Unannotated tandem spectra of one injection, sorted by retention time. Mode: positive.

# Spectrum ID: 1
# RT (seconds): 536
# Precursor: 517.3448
m/z        abundance
136.1192   101
251.0474   648
307.1086   280
308.1160   186
363.1674   999
364.1784   253
365.1638   86
373.3443   70
419.2216   169
515.5673   71
//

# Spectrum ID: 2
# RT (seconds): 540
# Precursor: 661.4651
m/z        abundance
145.0241   321
173.0841   126
177.0544   999
177.0852   213
235.1304   110
275.1854   107
405.2180   120
495.2667   128
575.2687   116
661.4625   734
//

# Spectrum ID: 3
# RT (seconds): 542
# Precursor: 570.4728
m/z        abundance
112.0909   269
123.0470   192
140.0606   190
158.0826   681
176.0942   360
186.0774   225
242.1770   226
552.4563   999
554.4471   258
570.4731   616
//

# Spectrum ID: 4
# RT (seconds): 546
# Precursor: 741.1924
m/z        abundance
167.0559   391
221.0843   281
239.0965   500
276.2696   397
281.0512   894
299.0609   999
300.0629   269
341.0184   399
359.0315   527
415.0410   423
//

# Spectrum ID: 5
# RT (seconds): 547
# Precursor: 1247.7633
m/z        abundance
220.1086   83
259.1693   438
391.1114   86
631.8852   82
801.6132   89
1010.6068  109
1214.7343  402
1215.7552  202
1216.7701  113
1247.7477  999
//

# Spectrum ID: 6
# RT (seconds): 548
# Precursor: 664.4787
m/z        abundance
234.1571   108
278.1376   193
334.2009   169
380.2044   206
436.2849   130
440.2286   236
446.3234   115
552.3614   387
553.3569   185
664.4767   999
//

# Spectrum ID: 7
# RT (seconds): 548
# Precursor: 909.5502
m/z        abundance
469.3571   269
537.2172   480
555.2444   286
581.2298   225
587.2626   469
626.2601   286
631.2532   999
632.2688   452
906.5785   211
909.5435   805
//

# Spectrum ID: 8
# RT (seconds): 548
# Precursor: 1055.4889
m/z        abundance
591.2639   999
592.2726   686
608.2674   262
609.2697   382
610.2756   205
869.5502   326
887.5755   737
888.5734   480
889.5760   148
910.5541   186
//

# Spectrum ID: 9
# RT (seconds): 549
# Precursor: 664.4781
m/z        abundance
278.1411   274
290.2043   196
324.1363   217
334.2043   197
380.1932   199
396.2361   203
440.2247   320
552.3465   523
553.3622   222
664.4709   999
//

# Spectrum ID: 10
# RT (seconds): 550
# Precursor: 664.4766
m/z        abundance
97.1003    107
188.1420   111
260.1301   145
272.1980   112
324.1390   211
325.1456   109
436.2700   209
552.3438   490
553.3543   225
664.4778   999
//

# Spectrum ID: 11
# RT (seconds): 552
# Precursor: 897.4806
m/z        abundance
107.0472   202
163.1121   282
217.1047   144
416.1790   150
563.2296   999
564.2349   163
619.3016   545
620.2988   236
675.3629   339
676.3328   160
//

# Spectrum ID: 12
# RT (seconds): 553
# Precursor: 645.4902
m/z        abundance
177.0872   999
178.0909   62
190.1184   73
193.1191   235
265.1693   98
337.2276   294
378.2327   121
381.2658   68
469.3416   157
643.5255   56
//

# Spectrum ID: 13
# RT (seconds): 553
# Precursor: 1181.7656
m/z        abundance
563.2327   999
619.2831   417
620.3000   263
675.3606   514
729.2856   803
731.4034   328
732.4171   428
785.3386   434
786.3536   264
897.4794   302
//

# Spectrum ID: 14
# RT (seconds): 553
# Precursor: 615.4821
m/z        abundance
151.0736   93
169.0475   90
177.0863   999
193.1164   481
195.0636   213
223.0596   93
241.0670   165
309.1982   191
337.2357   354
469.3476   116
//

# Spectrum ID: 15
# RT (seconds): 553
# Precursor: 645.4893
m/z        abundance
177.0854   999
193.1195   129
209.1456   90
265.1721   180
309.2025   115
337.2269   164
350.1729   121
378.2354   102
469.3411   124
645.4920   91
//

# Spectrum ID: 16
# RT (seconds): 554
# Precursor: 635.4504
m/z        abundance
145.0983   69
161.0669   69
177.0561   106
195.1057   65
411.2018   67
418.3049   64
521.2974   77
523.3306   155
633.4313   338
635.4485   999
//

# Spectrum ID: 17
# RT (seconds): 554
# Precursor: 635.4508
m/z        abundance
177.0576   67
242.0652   65
409.1744   75
450.2472   61
517.3652   64
521.3070   92
523.3196   105
580.3990   79
633.4297   370
635.4481   999
//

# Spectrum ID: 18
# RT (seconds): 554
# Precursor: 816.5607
m/z        abundance
131.1006   162
184.0714   184
281.1030   136
338.1320   127
362.1518   165
364.1710   119
535.2567   121
592.3046   134
814.5416   359
816.5579   999
//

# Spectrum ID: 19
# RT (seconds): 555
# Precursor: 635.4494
m/z        abundance
133.1057   75
224.2304   64
235.1223   82
277.2477   67
391.1755   67
521.3032   123
523.3152   93
562.2408   67
633.4236   354
635.4526   999
//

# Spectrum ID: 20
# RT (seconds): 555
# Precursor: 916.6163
m/z        abundance
573.2046   105
591.2502   270
605.2429   97
606.2535   102
609.2594   161
856.5918   152
857.5788   95
914.6088   182
914.6589   124
916.6133   999
//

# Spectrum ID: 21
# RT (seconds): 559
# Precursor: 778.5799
m/z        abundance
117.0936   22
184.0710   42
185.0733   35
209.0287   24
210.0733   35
313.2789   39
423.3575   27
556.4977   23
775.5358   23
778.5817   999
//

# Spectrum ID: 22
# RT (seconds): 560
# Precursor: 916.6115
m/z        abundance
259.1638   90
294.1296   104
342.1786   106
589.2523   82
591.2587   115
623.2383   80
637.2363   80
856.5997   101
901.5468   87
916.6188   999
//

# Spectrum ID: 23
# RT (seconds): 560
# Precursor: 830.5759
m/z        abundance
179.0642   99
296.1214   100
304.1584   107
313.2823   105
334.1611   113
352.1818   130
546.3262   103
770.5613   106
828.5424   240
830.5717   999
//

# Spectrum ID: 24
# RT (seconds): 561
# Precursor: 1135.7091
m/z        abundance
219.1015   290
259.1690   999
260.1734   175
//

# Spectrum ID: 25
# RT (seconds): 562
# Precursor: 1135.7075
m/z        abundance
219.1002   225
259.1682   999
260.1713   152
//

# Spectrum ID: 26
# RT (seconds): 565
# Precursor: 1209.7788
m/z        abundance
237.1123   630
238.1111   103
259.1678   124
293.1739   999
294.1772   287
875.5371   124
931.5956   94
1041.6083  173
1042.6056  80
1097.6461  154
//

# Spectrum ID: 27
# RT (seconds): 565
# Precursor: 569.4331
m/z        abundance
157.1000   155
167.0657   151
213.0706   132
220.1766   162
251.1473   242
307.2042   262
363.2673   999
364.2764   267
513.3806   124
569.4313   626
//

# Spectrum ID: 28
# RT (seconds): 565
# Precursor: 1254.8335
m/z        abundance
188.0825   79
238.1199   101
259.1687   999
275.1664   70
537.4139   70
790.9224   82
812.3624   76
841.3732   72
1176.7874  81
1254.8479  570
//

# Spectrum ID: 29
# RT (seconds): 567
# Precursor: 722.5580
m/z        abundance
216.1343   105
244.1338   121
251.0975   152
262.1458   149
272.1295   80
280.1502   295
290.1325   290
306.1298   97
308.1501   999
309.1530   195
//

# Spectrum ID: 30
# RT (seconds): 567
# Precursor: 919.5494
m/z        abundance
581.2380   603
582.2330   242
625.2448   313
640.2593   235
641.2573   999
643.2736   306
644.2739   227
901.5639   235
917.5597   512
919.5419   566
//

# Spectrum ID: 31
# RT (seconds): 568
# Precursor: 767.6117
m/z        abundance
182.1244   104
195.0019   679
251.0926   466
262.1426   188
290.1359   169
308.1472   999
310.1498   160
312.1294   105
597.4726   200
706.6329   117
//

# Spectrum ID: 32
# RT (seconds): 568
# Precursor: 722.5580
m/z        abundance
189.1274   152
234.1491   140
244.1316   396
251.0916   618
262.1408   374
280.1528   181
290.1423   196
291.1399   101
308.1489   999
309.1536   179
//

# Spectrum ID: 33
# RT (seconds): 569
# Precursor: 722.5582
m/z        abundance
217.1227   155
234.1464   205
244.1315   176
251.0918   447
262.1408   283
263.1465   160
280.1464   138
290.1377   273
308.1483   999
309.1514   184
//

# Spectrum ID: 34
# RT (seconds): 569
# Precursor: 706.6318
m/z        abundance
109.0757   89
149.0909   106
181.1602   86
185.0746   82
243.2172   82
299.2503   111
482.2760   92
549.5154   96
703.6400   94
706.6382   999
//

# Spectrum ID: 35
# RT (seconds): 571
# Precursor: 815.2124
m/z        abundance
221.0839   380
225.0474   315
239.0944   805
267.0012   344
281.0517   591
285.0080   488
299.0609   818
355.0704   999
356.0737   464
415.0383   370
//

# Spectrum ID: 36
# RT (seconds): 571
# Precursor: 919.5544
m/z        abundance
342.1845   477
622.2780   468
623.2418   483
625.2529   999
638.2584   669
642.2549   557
643.2739   753
916.6055   964
917.5874   688
919.5615   954
//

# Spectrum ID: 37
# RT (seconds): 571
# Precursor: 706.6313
m/z        abundance
161.0923   122
184.0715   163
208.1328   75
209.1861   69
255.2195   71
379.3270   96
415.1413   72
589.5201   108
704.6288   154
706.6258   999
//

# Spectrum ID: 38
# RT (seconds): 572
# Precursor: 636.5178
m/z        abundance
163.1090   139
190.1216   236
192.1368   279
218.1131   153
220.0966   300
225.0756   140
236.1233   184
262.1036   479
264.1202   999
265.1246   139
//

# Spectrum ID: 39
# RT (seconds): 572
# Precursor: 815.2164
m/z        abundance
167.0533   271
177.1271   189
225.0408   379
239.0909   336
240.0974   196
285.1091   192
299.0609   528
341.0122   282
355.0682   999
356.0741   577
//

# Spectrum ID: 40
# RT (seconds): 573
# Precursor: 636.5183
m/z        abundance
150.0898   126
163.1096   202
190.1240   209
192.1374   340
218.1195   309
220.1001   261
236.1296   257
262.1073   203
264.1213   999
265.1256   291
//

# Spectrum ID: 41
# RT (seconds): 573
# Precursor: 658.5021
m/z        abundance
337.2170   34
416.2320   31
432.2244   45
434.2447   78
435.2477   90
546.3744   316
547.3708   34
548.3882   35
656.4851   113
658.4961   999
//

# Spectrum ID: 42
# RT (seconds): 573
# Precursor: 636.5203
m/z        abundance
150.0934   97
163.1126   73
190.1209   215
192.1388   268
218.1141   108
236.1312   245
246.1127   68
262.1044   73
264.1211   999
265.1221   154
//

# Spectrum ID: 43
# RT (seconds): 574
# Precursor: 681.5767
m/z        abundance
135.1181   263
254.2809   128
264.1253   241
264.2699   375
265.2506   333
282.2766   999
300.2847   452
311.0987   128
648.6289   147
666.6400   612
//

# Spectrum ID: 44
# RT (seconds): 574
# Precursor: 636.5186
m/z        abundance
163.1131   102
190.1217   213
192.1360   259
218.1190   162
225.0724   65
236.1279   173
246.1129   108
264.1218   999
265.1270   194
282.1336   60
//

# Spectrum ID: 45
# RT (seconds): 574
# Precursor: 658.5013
m/z        abundance
207.0263   24
227.0844   25
379.2646   24
417.2475   32
434.2549   44
544.3322   24
546.3745   364
547.3870   68
548.3788   65
658.4996   999
//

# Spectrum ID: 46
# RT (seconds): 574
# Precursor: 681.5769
m/z        abundance
163.1507   140
264.1244   576
264.2709   448
282.2787   999
283.2881   169
300.2870   370
648.5964   130
666.6414   454
678.1169   122
679.4613   168
//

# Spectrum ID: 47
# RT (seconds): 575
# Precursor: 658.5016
m/z        abundance
177.0501   36
227.0923   59
274.0299   40
434.2563   164
546.3741   275
546.4487   36
547.3914   57
548.3746   42
656.4714   55
658.4976   999
//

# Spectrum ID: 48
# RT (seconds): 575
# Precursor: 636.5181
m/z        abundance
163.1129   80
168.1018   96
190.1216   267
192.1355   209
193.1405   106
236.1271   102
262.1029   96
264.1211   999
265.1285   160
282.1302   198
//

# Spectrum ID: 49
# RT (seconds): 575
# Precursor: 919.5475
m/z        abundance
563.1901   449
575.2505   264
593.2694   229
623.2076   968
624.2146   483
641.2130   265
642.2193   326
869.5137   230
917.5363   245
919.5499   999
//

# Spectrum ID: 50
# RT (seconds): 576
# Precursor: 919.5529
m/z        abundance
535.2194   228
563.1957   349
576.2783   252
591.2658   238
592.2659   341
593.2790   334
594.2744   232
623.2158   999
624.2205   548
919.5626   525
//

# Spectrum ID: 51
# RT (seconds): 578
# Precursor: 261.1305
m/z        abundance
163.1035   80
177.1441   56
178.0602   63
184.1017   53
186.0442   111
230.8753   66
236.8761   135
243.8846   77
261.1300   999
//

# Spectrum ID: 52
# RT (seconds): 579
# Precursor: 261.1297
m/z        abundance
117.0346   59
117.0952   70
118.9660   42
160.0952   166
201.1424   132
228.8562   88
261.1278   999
//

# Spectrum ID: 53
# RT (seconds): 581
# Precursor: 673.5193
m/z        abundance
177.0871   999
178.0886   86
193.1184   371
194.1290   42
265.1766   179
337.2325   406
338.2367   81
425.3220   73
426.3282   58
497.3770   111
//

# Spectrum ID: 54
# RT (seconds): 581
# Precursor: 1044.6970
m/z        abundance
460.2783   100
504.1986   110
506.2778   76
591.5148   94
645.5422   79
984.5843   73
984.7228   127
985.6688   146
1042.7006  104
1044.7029  999
//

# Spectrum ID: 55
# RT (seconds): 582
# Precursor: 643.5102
m/z        abundance
177.0874   999
178.0776   94
193.1175   677
194.1186   113
337.2357   564
337.2818   61
338.2399   134
353.2647   65
497.3811   168
499.3851   74
//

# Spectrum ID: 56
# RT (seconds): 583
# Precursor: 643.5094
m/z        abundance
177.0882   999
178.0909   188
191.1028   58
193.1199   656
194.1198   100
209.1484   56
337.2337   420
338.2396   141
353.2626   71
497.3807   224
//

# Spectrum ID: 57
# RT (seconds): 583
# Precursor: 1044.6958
m/z        abundance
155.1092   82
241.1542   90
354.1114   84
369.2043   84
436.3437   88
488.2619   114
496.1204   80
984.7059   84
1042.6799  114
1044.6915  999
//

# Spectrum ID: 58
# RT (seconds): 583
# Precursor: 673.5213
m/z        abundance
150.0232   137
177.0868   999
193.1204   607
194.1243   238
266.1940   131
337.2350   817
338.2437   229
353.2474   127
480.0926   125
575.4963   152
//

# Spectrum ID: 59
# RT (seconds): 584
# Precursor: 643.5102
m/z        abundance
177.0879   999
179.0950   52
193.1212   333
211.0685   62
265.1860   86
337.2337   447
338.2339   57
497.3845   185
499.3820   55
641.5927   53
//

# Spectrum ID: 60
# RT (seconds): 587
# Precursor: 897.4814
m/z        abundance
107.0488   331
163.1124   272
415.1766   396
563.2287   999
564.2432   280
565.2303   169
619.2970   817
620.2923   198
675.3541   545
676.3688   215
//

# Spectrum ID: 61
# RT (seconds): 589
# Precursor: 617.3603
m/z        abundance
205.1268   201
219.1707   999
287.1654   214
333.1126   178
334.1197   207
338.1374   195
349.1349   229
353.1244   184
539.9957   184
615.4572   218
//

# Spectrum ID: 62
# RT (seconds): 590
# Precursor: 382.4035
m/z        abundance
97.0964    121
102.0916   93
123.1145   68
125.1284   92
163.1438   87
214.2160   59
265.2551   106
312.3346   82
380.4235   85
382.4078   999
//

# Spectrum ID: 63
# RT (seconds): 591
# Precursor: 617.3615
m/z        abundance
219.1746   999
220.1757   183
333.1176   148
339.1268   78
355.1212   68
361.1279   63
481.3142   63
570.2936   72
584.2562   78
615.3992   64
//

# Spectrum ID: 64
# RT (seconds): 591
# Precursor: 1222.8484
m/z        abundance
259.1722   599
325.1080   176
481.2935   155
540.2211   210
619.2806   265
787.5874   150
1008.6447  207
1064.6626  161
1220.8660  155
1222.8613  999
//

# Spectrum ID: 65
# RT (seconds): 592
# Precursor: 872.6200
m/z        abundance
265.1051   67
362.1516   156
533.2581   67
553.2640   66
593.2688   196
594.2869   72
812.6086   127
813.6484   74
870.6034   144
872.6259   999
//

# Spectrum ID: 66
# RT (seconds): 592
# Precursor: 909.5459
m/z        abundance
362.1588   118
581.2192   206
582.2181   97
587.2584   98
627.2452   105
627.2760   129
631.2513   999
632.2455   224
633.2594   88
909.5396   579
//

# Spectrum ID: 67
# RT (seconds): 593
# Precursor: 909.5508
m/z        abundance
344.1498   121
380.1833   124
555.2424   99
581.2194   124
582.2112   114
587.2594   87
631.2503   999
632.2537   373
633.2548   126
909.5472   498
//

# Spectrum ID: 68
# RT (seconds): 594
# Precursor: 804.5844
m/z        abundance
107.0864   72
239.2357   78
313.2751   999
314.2861   79
315.2842   73
423.3683   148
551.4979   298
552.5143   119
553.5067   72
802.6545   74
//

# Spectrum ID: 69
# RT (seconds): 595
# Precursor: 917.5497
m/z        abundance
220.1758   336
533.2150   340
551.2546   691
552.2706   619
591.2622   328
593.2313   811
639.2939   382
691.3200   789
915.5372   340
917.5509   999
//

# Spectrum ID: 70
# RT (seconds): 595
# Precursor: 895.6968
m/z        abundance
334.1669   303
360.1436   306
362.1595   999
363.1602   372
380.1660   399
436.2331   342
539.2370   969
540.2437   463
563.2213   327
675.3602   348
//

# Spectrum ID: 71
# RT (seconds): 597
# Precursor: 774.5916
m/z        abundance
184.0717   207
219.1731   230
511.3553   999
512.3599   395
555.4124   199
556.4150   119
703.5085   185
715.5365   113
772.6173   144
774.5951   627
//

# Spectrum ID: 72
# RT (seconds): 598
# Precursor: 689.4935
m/z        abundance
109.1021   57
118.0505   63
149.1340   65
330.2436   60
353.1294   73
500.4458   61
577.3701   397
578.3721   62
579.3810   101
689.5003   999
//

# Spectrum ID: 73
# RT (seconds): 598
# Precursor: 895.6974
m/z        abundance
360.1455   94
362.1564   354
539.2437   999
540.2459   383
541.2470   125
583.2356   148
587.1915   86
615.2576   291
619.2099   109
893.5533   141
//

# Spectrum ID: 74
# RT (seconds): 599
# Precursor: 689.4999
m/z        abundance
155.0688   76
235.0566   67
293.1115   67
355.1753   68
465.2443   134
577.3720   301
578.3748   93
579.3763   91
686.4643   74
689.4983   999
//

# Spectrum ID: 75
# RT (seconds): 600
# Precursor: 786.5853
m/z        abundance
184.0701   186
303.8948   47
316.2008   41
319.2627   42
508.3614   45
672.4355   90
674.4607   113
680.5548   53
784.5688   166
786.5864   999
//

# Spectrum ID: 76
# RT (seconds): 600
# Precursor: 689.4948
m/z        abundance
123.1140   163
195.0686   152
197.0773   153
202.9928   123
297.1385   199
449.2560   146
577.3784   177
579.3851   704
580.3831   175
689.4984   999
//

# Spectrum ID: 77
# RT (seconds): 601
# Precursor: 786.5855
m/z        abundance
151.1482   54
184.0749   254
281.1033   92
448.1801   54
562.3447   72
674.4529   102
674.4937   94
675.4626   92
784.5748   177
786.5863   999
//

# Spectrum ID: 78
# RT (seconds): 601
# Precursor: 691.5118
m/z        abundance
96.9719    50
449.2488   56
465.2382   121
467.2525   91
577.3654   107
579.3898   321
580.3982   84
582.3992   58
689.4908   373
691.5114   999
//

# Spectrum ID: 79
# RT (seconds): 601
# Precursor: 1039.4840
m/z        abundance
533.2613   226
534.2529   80
592.2672   175
593.2727   310
594.2844   222
871.5714   999
872.3849   109
872.5762   842
873.5811   258
873.6305   82
//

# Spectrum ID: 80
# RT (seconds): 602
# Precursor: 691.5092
m/z        abundance
161.0973   45
162.9887   40
203.1898   44
286.0926   38
465.2366   80
577.3824   93
579.3894   136
580.3918   49
689.4872   390
691.5056   999
//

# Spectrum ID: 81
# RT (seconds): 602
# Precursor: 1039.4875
m/z        abundance
533.2560   163
592.2699   136
593.2799   265
593.3431   44
594.2680   87
871.5718   999
872.5756   497
873.5723   185
//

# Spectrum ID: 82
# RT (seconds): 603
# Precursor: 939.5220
m/z        abundance
554.2266   315
556.2062   570
565.2242   249
641.2336   301
642.2330   333
643.2622   252
671.2614   230
921.5143   318
922.5245   288
939.5224   999
//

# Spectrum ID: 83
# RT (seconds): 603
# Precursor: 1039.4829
m/z        abundance
533.2568   53
534.2393   55
593.2717   225
594.2814   134
709.2903   53
871.5677   999
872.4372   73
872.5027   60
872.5740   649
873.5737   258
//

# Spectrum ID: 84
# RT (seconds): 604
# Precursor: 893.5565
m/z        abundance
539.2411   999
540.2449   416
541.2473   58
615.2602   207
616.2565   65
893.5539   283
//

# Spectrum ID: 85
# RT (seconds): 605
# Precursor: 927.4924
m/z        abundance
587.1749   166
589.1749   999
590.1686   219
591.1663   333
646.1890   179
648.1856   991
649.1907   422
650.1847   420
651.1913   312
685.2509   154
//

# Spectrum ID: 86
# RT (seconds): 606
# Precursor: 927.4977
m/z        abundance
587.1720   196
589.1769   644
590.1766   175
591.1688   328
646.1721   192
647.1829   165
648.1876   999
649.1928   585
650.1921   438
651.1873   277
//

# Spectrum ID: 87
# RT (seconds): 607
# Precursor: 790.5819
m/z        abundance
184.0783   110
212.0617   124
227.1247   116
279.0831   213
494.3535   108
637.5964   97
678.4576   115
786.5774   132
787.5904   136
790.5826   999
//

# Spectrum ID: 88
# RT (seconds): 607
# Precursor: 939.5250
m/z        abundance
556.1917   161
640.2711   130
696.2513   164
697.2541   999
698.2735   379
699.2626   156
700.2773   153
937.4971   149
937.5839   145
939.5233   238
//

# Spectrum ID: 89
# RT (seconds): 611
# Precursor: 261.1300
m/z        abundance
115.9646   112
117.9561   93
146.0144   94
167.0720   96
190.8792   131
192.8654   98
212.8849   101
215.8562   120
259.1076   85
261.1276   999
//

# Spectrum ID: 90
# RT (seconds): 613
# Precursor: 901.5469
m/z        abundance
549.2193   137
577.2313   176
607.2429   342
609.2343   830
623.2399   208
625.2575   257
626.2552   213
627.2473   354
841.5470   138
901.5551   999
//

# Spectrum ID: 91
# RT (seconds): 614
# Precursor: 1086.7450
m/z        abundance
280.1618   60
335.2112   73
400.1786   101
619.4882   80
629.3954   70
917.5588   106
1026.7262  96
1083.7668  64
1084.7972  94
1086.7468  999
//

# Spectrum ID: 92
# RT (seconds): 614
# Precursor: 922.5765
m/z        abundance
591.2636   198
622.2283   253
640.2944   160
641.2770   169
903.5664   999
904.5617   793
905.5966   212
919.5660   216
920.5452   265
922.5645   421
//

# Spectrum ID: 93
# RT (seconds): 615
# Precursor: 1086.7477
m/z        abundance
107.0831   107
151.0733   87
424.2702   81
444.3023   85
460.2095   119
1001.3271  78
1083.7001  78
1083.7551  79
1084.7213  288
1086.7400  999
//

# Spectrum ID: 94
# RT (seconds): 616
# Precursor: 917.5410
m/z        abundance
531.2333   555
551.2593   704
552.2673   633
621.2338   553
639.2598   714
691.3092   999
897.5134   542
902.5554   444
903.5643   710
917.5448   647
//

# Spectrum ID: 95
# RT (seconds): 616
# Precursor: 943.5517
m/z        abundance
267.1107   205
537.1999   202
619.2155   259
645.2344   280
661.2216   209
714.2979   309
940.5367   294
940.6774   240
941.5337   523
943.5453   999
//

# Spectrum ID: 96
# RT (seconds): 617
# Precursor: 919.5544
m/z        abundance
589.2362   999
590.2410   527
591.2588   646
621.2302   608
691.3048   723
901.5364   605
903.5585   973
904.5656   674
917.5647   535
919.5566   963
//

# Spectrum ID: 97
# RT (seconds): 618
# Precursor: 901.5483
m/z        abundance
529.2230   408
547.2369   184
589.2426   999
590.2553   243
591.2651   306
593.2841   191
608.2631   304
869.5790   171
870.5754   189
901.5568   537
//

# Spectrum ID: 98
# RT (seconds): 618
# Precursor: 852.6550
m/z        abundance
163.0996   84
177.1653   108
238.1244   76
271.1289   81
324.1313   111
499.4227   76
555.4452   70
663.5021   65
849.6891   125
852.6497   999
//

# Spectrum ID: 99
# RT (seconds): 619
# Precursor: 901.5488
m/z        abundance
488.2232   212
521.2650   172
529.2247   240
530.2166   166
557.2263   195
589.2455   999
590.2554   657
591.2573   384
886.5397   213
901.5421   468
//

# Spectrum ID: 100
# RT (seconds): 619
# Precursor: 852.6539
m/z        abundance
135.0746   190
229.1507   174
276.0292   146
435.3394   167
495.3948   140
534.3968   130
648.4701   132
724.4783   151
850.4162   132
852.6501   999
//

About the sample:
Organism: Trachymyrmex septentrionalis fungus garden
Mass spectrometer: maXis
Study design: Fungus garden extracts from Trachymyrmex septentrionalis ant colonies were profiled by LC-MS/MS to test an ion identity networking workflow. The design is observational across colonies, with methanol blanks and a standard mix.
Extract: dichloromethane-methanol 2:1
Method: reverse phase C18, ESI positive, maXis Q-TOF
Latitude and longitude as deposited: 39.71 N, 74.56 W
Material: fungus garden
Project: IIN - Fungus-growing T. septentrionalis Gardens Extracts LC-MS/MS
